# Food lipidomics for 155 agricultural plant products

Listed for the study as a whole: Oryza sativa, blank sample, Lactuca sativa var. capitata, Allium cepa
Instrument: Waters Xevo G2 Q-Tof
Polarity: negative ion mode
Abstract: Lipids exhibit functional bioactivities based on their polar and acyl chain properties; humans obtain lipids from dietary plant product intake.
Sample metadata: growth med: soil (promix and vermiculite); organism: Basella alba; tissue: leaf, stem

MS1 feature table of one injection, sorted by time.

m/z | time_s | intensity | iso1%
798.497 | 167 | 3.5e2 | -
858.507 | 167 | 2.2e2 | -
848.505 | 168 | 3.5e2 | -
829.474 | 168 | 3.5e2 | -
259.815 | 168 | 2.8e2 | -
160.843 | 168 | 2.2e2 | -
107.023 | 168 | 2.4e2 | -
137.009 | 169 | 2.9e2 | -
221.843 | 169 | 5.2e2 | -
121.040 | 169 | 3.8e2 | -
144.923 | 169 | 2.3e2 | -
919.575 | 169 | 3.5e2 | -
935.565 | 169 | 2.6e2 | -
755.450 | 169 | 2.2e2 | -
199.807 | 170 | 7.2e2 | -
870.539 | 170 | 5.6e2 | -
758.487 | 170 | 3.1e2 | -
843.502 | 170 | 2.9e2 | -
918.579 | 170 | 6.3e2 | -
180.841 | 170 | 5.8e2 | -
693.445 | 170 | 4.6e2 | -
821.511 | 170 | 2.6e2 | -
823.522 | 170 | 2.4e2 | -
144.882 | 171 | 3.2e2 | -
219.849 | 171 | 7.4e2 | -
853.535 | 171 | 5.5e2 | 61
830.532 | 171 | 4.9e2 | -
255.824 | 172 | 4.4e2 | -
786.489 | 172 | 4.3e2 | -
257.818 | 172 | 3.4e2 | -
827.495 | 172 | 2.5e2 | -
263.891 | 172 | 3.5e2 | -
200.858 | 172 | 4.0e2 | -
845.519 | 172 | 2.7e2 | -
261.893 | 172 | 2.4e2 | -
695.472 | 173 | 4.0e2 | 65
693.460 | 173 | 3.2e2 | -
775.482 | 173 | 5.6e2 | -
671.477 | 173 | 4.5e2 | -
853.553 | 173 | 3.2e2 | -
944.597 | 173 | 3.1e2 | -
144.885 | 173 | 2.6e2 | -
136.052 | 173 | 2.2e2 | -
243.895 | 174 | 2.2e2 | -
255.825 | 174 | 4.3e2 | -
257.820 | 174 | 4.2e2 | -
691.440 | 174 | 3.5e2 | -
299.203 | 174 | 2.4e2 | -
830.519 | 174 | 2.7e2 | -
999.586 | 175 | 3.2e2 | -
355.161 | 175 | 3.1e2 | -
1015.589 | 175 | 2.9e2 | -
180.841 | 175 | 7.6e2 | -
130.040 | 175 | 2.1e2 | -
858.539 | 175 | 5.0e2 | -
691.449 | 175 | 3.7e2 | -
831.506 | 175 | 2.6e2 | -
694.463 | 175 | 2.2e2 | -
671.462 | 176 | 6.2e2 | -
695.473 | 176 | 3.9e2 | -
259.818 | 176 | 4.4e2 | -
840.540 | 176 | 3.3e2 | -
159.979 | 176 | 2.4e2 | -
137.012 | 176 | 2.4e2 | -
142.883 | 176 | 4.4e2 | -
776.476 | 176 | 3.7e2 | -
320.721 | 177 | 2.7e2 | -
121.040 | 177 | 2.4e2 | -
849.511 | 177 | 6.8e2 | -
903.486 | 177 | 7.5e2 | -
670.454 | 177 | 4.3e2 | -
759.470 | 177 | 4.1e2 | -
923.460 | 177 | 2.3e2 | -
892.522 | 177 | 2.3e2 | -
850.505 | 177 | 6.6e2 | -
774.505 | 177 | 5.4e2 | -
905.473 | 177 | 3.0e2 | -
891.536 | 178 | 6.1e2 | -
291.194 | 178 | 3.2e2 | -
951.510 | 178 | 2.4e2 | -
513.312 | 178 | 4.3e2 | -
527.291 | 178 | 3.8e2 | -
873.544 | 178 | 3.5e2 | -
890.530 | 178 | 3.4e2 | -
875.544 | 178 | 3.1e2 | -
916.376 | 178 | 2.9e2 | -
887.484 | 180 | 4.7e2 | 76
829.524 | 180 | 5.1e2 | -
845.533 | 180 | 4.4e2 | -
605.405 | 180 | 3.6e2 | 32
947.495 | 180 | 3.2e2 | -
281.253 | 180 | 4.9e2 | -
950.509 | 180 | 4.8e2 | -
855.536 | 180 | 3.6e2 | -
840.572 | 180 | 2.1e2 | -
669.453 | 181 | 6.3e2 | -
859.545 | 181 | 3.7e2 | -
757.452 | 181 | 2.7e2 | -
227.792 | 181 | 2.2e2 | -
663.442 | 181 | 7.1e2 | -
